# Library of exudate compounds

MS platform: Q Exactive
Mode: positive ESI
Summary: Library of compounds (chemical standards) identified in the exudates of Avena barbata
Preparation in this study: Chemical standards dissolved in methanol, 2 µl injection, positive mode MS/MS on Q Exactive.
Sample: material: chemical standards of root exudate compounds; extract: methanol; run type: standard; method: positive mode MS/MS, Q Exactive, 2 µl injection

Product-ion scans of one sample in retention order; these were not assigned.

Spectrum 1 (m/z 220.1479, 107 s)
mz: 88.107, int: 43; mz: 130.117, int: 1; mz: 160.128, int: 3; mz: 205.160, int: 4; mz: 220.149, int: 100

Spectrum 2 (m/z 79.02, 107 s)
mz: 61.012, int: 21; mz: 62.020, int: 5; mz: 62.991, int: 2; mz: 63.999, int: 62; mz: 79.022, int: 100

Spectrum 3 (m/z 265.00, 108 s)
mz: 223.977, int: 45; mz: 237.993, int: 2; mz: 241.988, int: 100; mz: 256.004, int: 32

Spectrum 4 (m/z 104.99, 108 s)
mz: 52.026, int: 11; mz: 58.066, int: 30; mz: 59.069, int: 100; mz: 60.076, int: 14; mz: 60.082, int: 31; mz: 86.091, int: 19

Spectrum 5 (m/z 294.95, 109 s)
mz: 59.050, int: 2; mz: 87.045, int: 2; mz: 143.142, int: 2; mz: 157.049, int: 8; mz: 184.020, int: 18; mz: 203.092, int: 2; mz: 240.082, int: 11; mz: 250.989, int: 13; mz: 269.035, int: 12; mz: 279.146, int: 2; mz: 294.952, int: 100

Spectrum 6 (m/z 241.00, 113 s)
mz: 89.061, int: 4; mz: 195.124, int: 10; mz: 209.061, int: 8; mz: 213.993, int: 100; mz: 214.014, int: 3; mz: 223.977, int: 47; mz: 232.004, int: 67

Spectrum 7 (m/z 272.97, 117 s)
mz: 50.975, int: 1; mz: 57.041, int: 2; mz: 71.933, int: 2; mz: 89.071, int: 2; mz: 195.138, int: 4; mz: 212.894, int: 2; mz: 254.212, int: 14; mz: 255.160, int: 8; mz: 255.215, int: 3; mz: 256.164, int: 3; mz: 272.971, int: 100

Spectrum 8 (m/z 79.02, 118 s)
mz: 61.012, int: 19; mz: 62.020, int: 5; mz: 62.991, int: 3; mz: 63.999, int: 64; mz: 79.022, int: 100

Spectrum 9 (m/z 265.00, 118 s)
mz: 196.965, int: 2; mz: 223.977, int: 55; mz: 237.993, int: 2; mz: 241.988, int: 100; mz: 256.004, int: 34

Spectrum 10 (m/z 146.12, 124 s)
mz: 62.930, int: 4; mz: 64.928, int: 7; mz: 86.097, int: 100; mz: 87.100, int: 4; mz: 103.956, int: 2; mz: 105.954, int: 5; mz: 121.967, int: 29; mz: 122.970, int: 4; mz: 123.965, int: 80; mz: 146.118, int: 4

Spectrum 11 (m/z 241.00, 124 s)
mz: 89.060, int: 1; mz: 139.915, int: 1; mz: 196.966, int: 1; mz: 213.993, int: 22; mz: 223.977, int: 11; mz: 232.004, int: 13; mz: 241.004, int: 100

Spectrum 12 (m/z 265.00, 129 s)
mz: 223.977, int: 52; mz: 229.144, int: 3; mz: 237.994, int: 2; mz: 241.988, int: 100; mz: 256.004, int: 33

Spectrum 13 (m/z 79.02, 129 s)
mz: 61.012, int: 21; mz: 62.020, int: 5; mz: 62.991, int: 2; mz: 63.999, int: 66; mz: 79.022, int: 100

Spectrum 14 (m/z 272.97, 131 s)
mz: 213.969, int: 36; mz: 231.979, int: 20; mz: 255.158, int: 3; mz: 272.970, int: 100

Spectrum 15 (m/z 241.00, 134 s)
mz: 196.967, int: 4; mz: 209.061, int: 6; mz: 213.993, int: 100; mz: 223.978, int: 58; mz: 232.004, int: 67

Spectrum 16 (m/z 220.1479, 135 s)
mz: 88.107, int: 39; mz: 151.076, int: 2; mz: 160.128, int: 3; mz: 174.143, int: 1; mz: 202.139, int: 1; mz: 205.160, int: 3; mz: 220.149, int: 100

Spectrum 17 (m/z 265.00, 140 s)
mz: 223.978, int: 57; mz: 241.988, int: 100; mz: 256.004, int: 34

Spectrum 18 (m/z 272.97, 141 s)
mz: 57.901, int: 3; mz: 71.015, int: 4; mz: 199.134, int: 4; mz: 230.266, int: 4; mz: 272.971, int: 100

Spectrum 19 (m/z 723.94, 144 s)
mz: 133.086, int: 50; mz: 155.071, int: 4; mz: 177.113, int: 17; mz: 239.150, int: 5; mz: 283.176, int: 5; mz: 327.201, int: 5; mz: 446.946, int: 5; mz: 464.958, int: 86; mz: 465.954, int: 10; mz: 473.959, int: 100; mz: 474.956, int: 6; mz: 669.918, int: 5; mz: 678.928, int: 5; mz: 687.927, int: 46; mz: 688.923, int: 5; mz: 696.928, int: 96; mz: 697.925, int: 15; mz: 706.075, int: 4; mz: 706.411, int: 9; mz: 706.742, int: 5; mz: 711.750, int: 15; mz: 712.087, int: 20; mz: 712.420, int: 15; mz: 712.755, int: 10; mz: 717.426, int: 19; mz: 717.761, int: 32; mz: 718.094, int: 24; mz: 718.428, int: 10

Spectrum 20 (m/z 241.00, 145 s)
mz: 89.060, int: 3; mz: 103.076, int: 2; mz: 139.915, int: 2; mz: 213.993, int: 100; mz: 223.978, int: 58; mz: 232.004, int: 67

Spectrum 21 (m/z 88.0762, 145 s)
mz: 68.051, int: 1; mz: 70.066, int: 29; mz: 71.050, int: 1; mz: 71.069, int: 1; mz: 72.045, int: 11; mz: 88.077, int: 100

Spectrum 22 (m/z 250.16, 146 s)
mz: 88.107, int: 4; mz: 223.978, int: 70; mz: 241.988, int: 100; mz: 250.159, int: 25

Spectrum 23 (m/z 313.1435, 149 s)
mz: 91.055, int: 100; mz: 92.058, int: 4; mz: 103.040, int: 3; mz: 149.024, int: 47; mz: 150.027, int: 2; mz: 205.087, int: 4; mz: 272.971, int: 18; mz: 297.155, int: 10

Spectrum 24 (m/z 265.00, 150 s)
mz: 223.977, int: 59; mz: 237.993, int: 2; mz: 241.988, int: 100; mz: 248.113, int: 2; mz: 256.004, int: 33

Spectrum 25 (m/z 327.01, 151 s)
mz: 98.985, int: 100; mz: 174.993, int: 52; mz: 251.001, int: 22; mz: 327.013, int: 2

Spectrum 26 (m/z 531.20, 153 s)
mz: 141.114, int: 100; mz: 142.118, int: 4; mz: 391.095, int: 43; mz: 531.202, int: 19

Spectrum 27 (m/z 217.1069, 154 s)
mz: 89.061, int: 3; mz: 101.061, int: 7; mz: 111.045, int: 17; mz: 129.055, int: 11; mz: 130.033, int: 3; mz: 146.053, int: 2; mz: 147.066, int: 2; mz: 155.071, int: 28; mz: 173.082, int: 52; mz: 174.085, int: 2; mz: 199.097, int: 3; mz: 201.112, int: 2; mz: 209.184, int: 2; mz: 212.894, int: 2; mz: 217.107, int: 100

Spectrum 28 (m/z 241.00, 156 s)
mz: 89.061, int: 3; mz: 195.124, int: 7; mz: 209.061, int: 12; mz: 213.993, int: 100; mz: 223.171, int: 2; mz: 223.978, int: 59; mz: 232.004, int: 68

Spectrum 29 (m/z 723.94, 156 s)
mz: 133.086, int: 10; mz: 250.988, int: 2; mz: 446.947, int: 6; mz: 455.958, int: 4; mz: 464.959, int: 92; mz: 465.955, int: 10; mz: 473.959, int: 100; mz: 474.954, int: 3; mz: 669.915, int: 5; mz: 678.927, int: 3; mz: 687.928, int: 41; mz: 688.920, int: 7; mz: 696.929, int: 89; mz: 697.927, int: 12; mz: 712.084, int: 5; mz: 712.412, int: 5; mz: 717.411, int: 2; mz: 717.759, int: 5

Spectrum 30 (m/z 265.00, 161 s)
mz: 223.978, int: 47; mz: 237.992, int: 2; mz: 241.988, int: 100; mz: 256.004, int: 32
